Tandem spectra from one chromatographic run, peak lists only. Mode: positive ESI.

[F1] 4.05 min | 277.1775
277.1748 1000 | 218.8670 136 | 255.9884 122 | 231.9342 72 | 215.9135 67 | 275.2941 61 | 110.0356 49

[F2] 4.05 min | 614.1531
557.1667 1000 | 572.1477 752 | 498.1486 663 | 558.1625 374 | 573.1577 239 | 499.1670 202 | 555.1661 202 | 586.1619 176 | 542.1309 156 | 556.1783 133 |
570.1647 124 | 115.9647 121 | 528.1591 112 | 344.1767 107

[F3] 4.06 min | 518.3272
184.0726 1000 | 518.3234 494 | 104.1083 176 | 472.4063 124 | 80.9525 103 | 335.2554 103 | 423.9393 78 | 463.7694 78 | 115.9562 73 | 230.0892 69 |
445.7830 69 | 352.7589 64 | 363.2988 64 | 458.7743 64

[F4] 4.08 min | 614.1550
557.1622 1000 | 572.1460 682 | 558.1733 390 | 573.1539 325 | 498.1505 299 | 611.2440 215 | 392.2076 182 | 525.1521 157 | 528.1201 157 | 486.1612 153 |
517.7438 153 | 512.0818 150 | 421.3153 146 | 527.5965 146

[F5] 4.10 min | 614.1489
572.1487 1000 | 557.1685 777 | 498.1517 504 | 573.1572 392 | 558.1674 300 | 555.1642 219 | 612.1885 208 | 528.1597 177 | 575.5889 169 | 326.1357 158 |
530.7219 158 | 570.1567 150 | 586.1570 146 | 239.2346 138

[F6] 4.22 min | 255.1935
255.1906 1000 | 248.9147 71 | 193.1924 69 | 115.9622 62 | 251.9131 62 | 123.0676 54 | 174.8620 47 | 215.8868 40 | 231.9019 36 | 222.8743 31

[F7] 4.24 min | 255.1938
255.1942 1000 | 195.1341 127 | 191.8728 72 | 227.0684 66 | 206.9960 61 | 142.1266 57 | 248.9282 55 | 220.8818 50

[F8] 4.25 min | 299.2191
299.2189 1000 | 81.0677 104 | 282.2835 98 | 147.1176 72 | 194.9427 66 | 255.8845 50 | 165.9635 49 | 163.0141 45 | 218.1935 45 | 230.8861 45 |
258.9067 45 | 164.9956 44 | 215.8966 44 | 235.8985 44

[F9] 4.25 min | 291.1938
291.1921 1000 | 215.0348 108 | 171.1165 94 | 131.0675 87 | 81.0631 80 | 143.1083 80 | 195.9425 77 | 166.0660 70 | 184.0674 63 | 269.8519 49

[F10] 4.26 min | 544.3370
544.3419 1000 | 184.0726 719 | 104.1061 617 | 483.2451 379 | 542.3204 360 | 433.1622 76 | 435.3047 64 | 185.0723 62 | 484.2826 62 | 86.0968 59 |
287.2286 57 | 313.2737 57 | 299.1118 54 | 468.7040 50

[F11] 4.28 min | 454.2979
313.2705 1000 | 314.2803 273 | 362.9534 134 | 135.1201 129 | 347.3110 107 | 282.2801 105 | 201.1682 96 | 257.2445 94 | 184.0714 91 | 310.9333 89 |
435.3344 83 | 311.2657 80 | 413.3109 80 | 216.0625 78

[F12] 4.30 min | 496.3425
184.0727 1000 | 496.3387 484 | 185.0785 77 | 186.0800 22 | 87.0097 20 | 137.0567 20

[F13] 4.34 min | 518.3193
518.3204 1000 | 459.2545 823 | 104.1057 375 | 460.2467 360 | 313.2742 177 | 176.9969 161 | 467.1049 129 | 345.9070 123 | 184.0838 120 | 249.0456 120 |
340.3053 120 | 205.0067 117 | 297.0716 114 | 225.0770 110

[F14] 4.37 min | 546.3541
546.3591 1000 | 184.0742 704 | 104.1046 586 | 185.0775 235 | 184.0363 225 | 361.0266 207 | 365.4194 176 | 458.1752 139 | 218.1483 130 | 307.2204 114 |
433.4089 108 | 382.4026 105 | 496.3553 105 | 501.7231 105

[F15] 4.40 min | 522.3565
184.0741 1000 | 522.3589 507 | 520.3575 98 | 185.0798 88 | 168.8537 87 | 83.0211 69 | 104.1026 58 | 421.2397 58 | 185.1305 56 | 507.3237 56 |
348.2937 55 | 243.1373 54 | 520.3069 50 | 249.1896 48

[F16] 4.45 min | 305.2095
305.2064 1000 | 299.8951 85 | 279.1237 75 | 80.9483 56 | 149.1256 42

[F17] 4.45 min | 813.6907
184.0751 1000 | 796.8182 126 | 796.7303 109 | 84.0795 103 | 549.5929 95 | 623.6092 95 | 785.8880 91 | 811.4714 85 | 441.3567 83 | 675.5619 79 |
321.1390 76 | 503.5181 76 | 544.3341 76 | 200.1396 72

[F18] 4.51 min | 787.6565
184.0728 1000 | 785.3721 151 | 764.2811 136 | 436.9594 97 | 718.1135 85 | 720.5062 64 | 391.6710 59 | 465.3622 59 | 524.3356 59 | 308.1977 58 |
181.0985 56 | 399.1660 56 | 756.0576 56 | 723.9952 51

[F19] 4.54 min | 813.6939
184.0724 1000 | 813.6847 501 | 488.0040 87 | 810.0226 83 | 226.1157 77 | 212.1063 69 | 468.2737 65 | 384.9561 63 | 739.5680 63 | 811.6761 63 |
753.7980 55 | 254.1630 54 | 623.4220 54 | 692.7288 49

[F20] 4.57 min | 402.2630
402.2631 1000 | 356.2657 168 | 115.9632 116 | 357.2532 116 | 327.1986 89 | 367.9999 87 | 300.1892 81 | 294.1811 71 | 184.0751 68 | 190.8750 68 |
378.0132 68 | 288.1874 66 | 117.9572 64 | 159.9708 64

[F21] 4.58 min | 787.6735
184.0737 1000 | 787.6703 257 | 576.0289 85 | 183.1156 80 | 650.6714 77 | 678.4202 77 | 590.5495 72 | 208.1664 67 | 518.9399 67 | 704.9556 67 |
702.8920 62 | 580.7225 61 | 227.1684 59 | 505.2003 57

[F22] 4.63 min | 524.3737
184.0735 1000 | 524.3687 273 | 185.0734 124 | 466.2434 87 | 499.2514 85 | 414.4169 81 | 193.0209 79 | 98.0886 77 | 522.3650 77 | 522.3451 73 |
382.1093 70 | 521.3422 68 | 384.0878 66 | 325.1711 64

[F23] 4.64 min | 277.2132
277.2155 1000 | 243.2092 90 | 77.0019 85 | 81.0685 78 | 275.2051 72 | 171.1098 67 | 261.2216 67 | 217.9312 62 | 139.9876 59 | 213.9197 59 |
275.2786 54

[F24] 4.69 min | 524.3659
524.3710 1000 | 184.0744 769 | 104.1070 329 | 506.3766 168 | 341.3083 96 | 451.9819 91 | 173.1455 89 | 289.1769 87 | 368.9218 87 | 149.0951 85 |
249.1060 79 | 177.1315 76 | 186.0692 76 | 253.0308 76

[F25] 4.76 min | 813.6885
184.0734 1000 | 813.6890 177 | 811.6659 56 | 624.3036 42 | 656.0456 40 | 750.5641 37 | 449.2609 33 | 737.5036 33 | 341.2416 31 | 387.2424 31 |
599.5342 31 | 500.9483 31 | 719.8851 31 | 185.0750 30

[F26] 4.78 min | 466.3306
466.3322 1000 | 294.3172 757 | 392.2893 198 | 387.3219 180 | 447.3425 164 | 295.3192 157 | 448.3341 153 | 431.2922 151 | 291.2337 144 | 463.3383 142 |
445.3330 137 | 449.3307 135 | 139.0806 130 | 464.2979 128

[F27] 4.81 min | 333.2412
333.2411 1000 | 331.2639 237 | 240.2748 60 | 277.2063 58 | 313.2004 55 | 171.9889 52 | 95.0849 46 | 115.0563 46 | 167.1013 45 | 279.9665 45 |
115.9531 44 | 203.1799 42 | 219.1501 42 | 179.1490 38

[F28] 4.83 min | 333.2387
333.2388 1000 | 243.1756 80 | 160.9875 78 | 317.2481 78 | 121.1004 74 | 268.8641 72 | 115.1092 68 | 316.2693 68 | 162.8745 66 | 268.9887 66 |
331.2672 66 | 139.1073 57 | 248.0182 53 | 162.9053 51

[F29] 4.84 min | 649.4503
649.4489 1000 | 317.2123 107 | 405.1288 107 | 208.9111 102 | 296.1231 102 | 557.3217 102 | 647.4672 102 | 629.0745 93 | 169.1089 88 | 321.7901 88 |
459.0559 88 | 579.6747 88 | 599.3713 88 | 337.2827 85

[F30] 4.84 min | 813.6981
184.0737 1000 | 185.0758 46 | 227.0499 36 | 376.0920 34 | 555.4391 34 | 755.8210 30 | 339.2820 27 | 693.6180 27 | 698.7634 26 | 177.8503 25 |
483.1260 25 | 321.2446 24 | 545.7323 24 | 630.4346 24

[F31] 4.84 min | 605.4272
605.4246 1000 | 528.1254 157 | 563.0873 143 | 537.2664 124 | 291.2202 121 | 257.1772 118 | 463.3624 116 | 205.0232 105 | 588.2761 102 | 151.0668 99 |
157.9914 99 | 177.0059 96 | 394.0832 94 | 283.0811 91

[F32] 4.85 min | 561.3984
561.3936 1000 | 559.3889 142 | 559.4238 116 | 521.2766 96 | 539.3090 65 | 522.1227 64 | 194.1915 62 | 264.0839 59 | 203.0601 58 | 417.0963 58 |
111.0384 55 | 447.2583 53 | 515.0229 53 | 495.4351 52

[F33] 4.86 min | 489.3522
487.3469 1000 | 487.3002 367 | 203.1623 188 | 372.1682 163 | 319.2721 129 | 139.8596 122 | 377.2513 116 | 475.3387 116 | 121.0699 113 | 450.7297 113 |
217.0240 110 | 287.1501 110 | 426.3517 110 | 213.1672 107

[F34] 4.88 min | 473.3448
473.3465 1000 | 435.3397 155 | 427.3697 122 | 471.3043 81 | 315.2391 68 | 281.2358 65 | 271.2403 62 | 333.2493 54 | 135.1183 52 | 219.9873 52 |
305.1702 52 | 157.1261 51 | 251.2058 51 | 274.8118 51

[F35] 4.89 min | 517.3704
517.3715 1000 | 515.3704 265 | 501.3863 201 | 439.3568 141 | 195.0703 126 | 205.1581 113 | 297.2275 100 | 335.8841 100 | 402.8472 98 | 213.9537 90 |
417.1935 90 | 505.3139 90 | 270.9373 87 | 359.0282 87

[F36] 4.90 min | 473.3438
473.3437 1000 | 455.3622 171 | 402.3403 133 | 217.9590 116 | 435.3715 109 | 272.9806 107 | 149.1317 100 | 332.2598 100 | 379.2786 100 | 353.2899 97 |
295.1604 90 | 320.2557 90 | 430.8160 90 | 95.0929 85

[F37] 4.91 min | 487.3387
487.3419 1000 | 485.3282 442 | 471.3479 131 | 449.3647 78 | 329.2451 71 | 403.3541 67 | 485.3891 50 | 319.2243 49 | 321.2357 49 | 467.2379 48 |
388.2731 47 | 469.3268 46 | 103.0358 45 | 320.2299 44

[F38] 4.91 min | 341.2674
341.2626 1000 | 243.1395 88 | 323.2822 88 | 177.1612 86 | 278.1173 83 | 301.0807 77 | 142.9881 75 | 310.2198 72 | 255.8213 64 | 318.7268 64 |
306.2209 50

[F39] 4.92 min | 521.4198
521.4249 1000 | 207.1767 274 | 347.2959 236 | 345.2767 135 | 503.4030 133 | 227.0580 126 | 348.3050 126 | 189.1627 122 | 113.0959 105 | 465.3440 101 |
519.3087 99 | 343.2618 95 | 162.1013 93 | 385.3177 93

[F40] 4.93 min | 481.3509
481.3500 1000 | 339.2552 286 | 411.3297 217 | 465.3602 146 | 163.1085 133 | 447.0429 109 | 105.0706 104 | 405.3387 104 | 121.0976 102 | 268.8710 102 |
447.3831 95 | 445.7255 93 | 240.1380 91 | 431.3549 86

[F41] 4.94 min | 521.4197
521.4256 1000 | 347.2962 438 | 207.1756 219 | 518.3484 167 | 163.1063 153 | 519.3320 145 | 345.2785 139 | 329.2794 137 | 503.4095 126 | 479.2995 116 |
239.1384 110 | 125.0951 104 | 223.1691 100 | 189.1686 98

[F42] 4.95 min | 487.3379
487.3423 1000 | 485.3221 487 | 467.3733 141 | 277.2160 135 | 421.3708 119 | 403.3520 102 | 469.3487 99 | 281.2574 81 | 431.3589 69 | 432.3494 60 |
299.2556 59 | 191.1463 57 | 377.2781 53 | 449.3546 53

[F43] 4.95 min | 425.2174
425.2128 1000 | 391.3118 265 | 365.1975 160 | 322.7956 129 | 167.1804 124 | 191.0143 121 | 147.1164 109 | 409.3366 107 | 373.3183 102 | 137.1340 95 |
77.0672 92 | 263.2313 92 | 277.8728 90 | 408.2699 85

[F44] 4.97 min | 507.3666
507.3687 1000 | 505.3482 622 | 455.3561 182 | 233.1926 168 | 227.1331 162 | 377.3461 148 | 339.2516 145 | 409.2392 125 | 339.2902 122 | 266.1416 116 |
278.7467 108 | 337.2310 108 | 505.2894 105 | 505.4426 105

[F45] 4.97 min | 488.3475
488.3438 1000 | 485.3296 379 | 468.3717 170 | 95.0847 164 | 431.3563 156 | 361.2773 148 | 432.3519 119 | 171.1414 117 | 319.2582 113 | 383.2845 111 |
449.3825 109 | 281.1169 98 | 93.0714 94 | 384.9860 94

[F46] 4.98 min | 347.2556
347.2579 1000 | 302.0157 184 | 225.1564 130 | 345.1795 130 | 253.0726 121 | 197.9334 102 | 259.0249 98 | 197.0883 95 | 275.1593 95 | 311.6886 79 |
112.1010 70 | 263.8484 67 | 197.1308 54

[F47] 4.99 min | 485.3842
431.3493 1000 | 291.2311 680 | 413.3420 645 | 405.3333 472 | 467.3717 411 | 289.2180 396 | 331.2592 381 | 281.2484 355 | 419.3534 350 | 271.2419 345 |
263.2357 340 | 466.3585 335 | 347.2502 330 | 411.3319 325

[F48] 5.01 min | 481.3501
481.3514 1000 | 479.3646 250 | 339.2459 223 | 431.3520 82 | 423.3517 76 | 299.2545 64 | 478.3614 55 | 203.1767 54 | 305.2461 54 | 449.3714 53 |
347.2960 52 | 467.3686 42 | 329.2485 41 | 412.9097 40

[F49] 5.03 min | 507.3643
507.3680 1000 | 339.2516 619 | 505.3459 236 | 340.2566 99 | 319.2311 84 | 473.3676 81 | 374.7397 75 | 321.2237 70 | 185.0063 68 | 291.1761 68 |
253.1904 67 | 303.2309 64 | 279.1236 63 | 339.1655 63

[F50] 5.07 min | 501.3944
501.3873 1000 | 483.3862 170 | 499.3585 170 | 465.3796 161 | 386.7678 136 | 487.3524 130 | 241.1694 127 | 95.0844 124 | 171.1387 121 | 273.2183 121 |
387.3112 118 | 441.3964 118 | 195.1208 112 | 127.0378 103

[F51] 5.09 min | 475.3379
475.3377 1000 | 473.3270 237 | 227.0408 71 | 291.1382 61 | 441.3473 59 | 421.3236 58 | 201.0188 57 | 249.1757 55 | 229.0425 53 | 107.0760 51 |
157.1029 51 | 229.1582 50 | 321.2046 50 | 325.2082 49

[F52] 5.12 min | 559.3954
559.4009 1000 | 557.3777 203 | 541.4080 81 | 541.3023 75 | 81.0699 72 | 379.1384 69 | 521.2751 66 | 445.4019 63 | 523.3024 63 | 421.1667 62 |
538.4209 60 | 385.1734 59 | 123.1155 57 | 557.4858 57

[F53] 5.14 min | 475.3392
475.3417 1000 | 473.3131 147 | 473.3383 143 | 441.3712 117 | 431.3523 96 | 277.2191 79 | 345.2869 69 | 385.1740 64 | 179.1047 62 | 166.1378 57 |
281.2251 54 | 390.3654 52 | 155.1030 51 | 209.1551 51

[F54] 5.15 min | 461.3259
461.3257 1000 | 293.2017 652 | 315.2273 603 | 135.1154 475 | 401.3488 475 | 209.1144 468 | 273.1826 440 | 459.3298 369 | 411.3201 326 | 109.1006 319 |
211.0268 305 | 399.3689 305 | 97.0992 277 | 209.0681 277

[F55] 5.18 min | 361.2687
134.9999 1000 | 268.1351 837 | 254.2857 817 | 97.0999 776 | 167.0123 694 | 157.1019 674 | 133.1014 653 | 207.9876 612 | 359.3066 531 | 328.9170 470 |
296.9576 429 | 313.2701 408 | 215.0596 388 | 319.2605 327

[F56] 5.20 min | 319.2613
319.2618 1000 | 207.0467 109 | 135.1181 97 | 226.0226 90 | 193.1593 83 | 81.0682 78 | 138.9753 70 | 95.0845 68 | 123.1131 68 | 245.2237 68 |
261.8711 66 | 247.8898 56 | 161.1339 53 | 163.0069 53

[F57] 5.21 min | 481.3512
481.3511 1000 | 479.3755 353 | 339.2497 271 | 461.3607 251 | 479.3289 208 | 189.1130 165 | 415.3533 162 | 478.3470 162 | 298.1961 145 | 409.2528 145 |
444.3943 145 | 293.2238 139 | 263.2377 135 | 278.2161 135

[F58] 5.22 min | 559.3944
559.3963 1000 | 557.3802 435 | 339.2536 68 | 545.4395 57 | 337.2378 45 | 505.4404 35 | 521.2700 35 | 339.6747 31 | 291.2302 30 | 139.0369 29 |
272.0877 29 | 540.3095 27 | 374.1765 27 | 556.3663 26

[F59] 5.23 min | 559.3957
559.3976 1000 | 557.3824 594 | 339.2477 142 | 205.1616 66 | 335.2189 58 | 133.1021 56 | 539.4245 56 | 539.2914 47 | 538.4075 43 | 125.1328 40 |
255.0797 40 | 430.8587 39 | 141.0933 35 | 372.2980 33

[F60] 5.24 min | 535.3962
535.3964 1000 | 339.2518 402 | 533.3829 153 | 519.4070 86 | 340.2520 77 | 503.4077 74 | 502.4022 50 | 501.3906 48 | 532.3781 47 | 389.3438 43 |
219.1373 41 | 223.1719 41 | 294.2446 39 | 391.3569 39

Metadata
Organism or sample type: Homo sapiens
Mass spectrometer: maXis
Preparation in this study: Blood plasma untargeted LC-MS/MS on a maXis qTOF, positive mode.
Run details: clinical group: before antibiotics; treatment: probe drugs (omeprazole, dextromethorphan, caffeine, midazolam); time: 300 min after dosing; material: blood plasma; method: LC-MS/MS positive mode maXis
Data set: INN - Drug Metabolism Blood
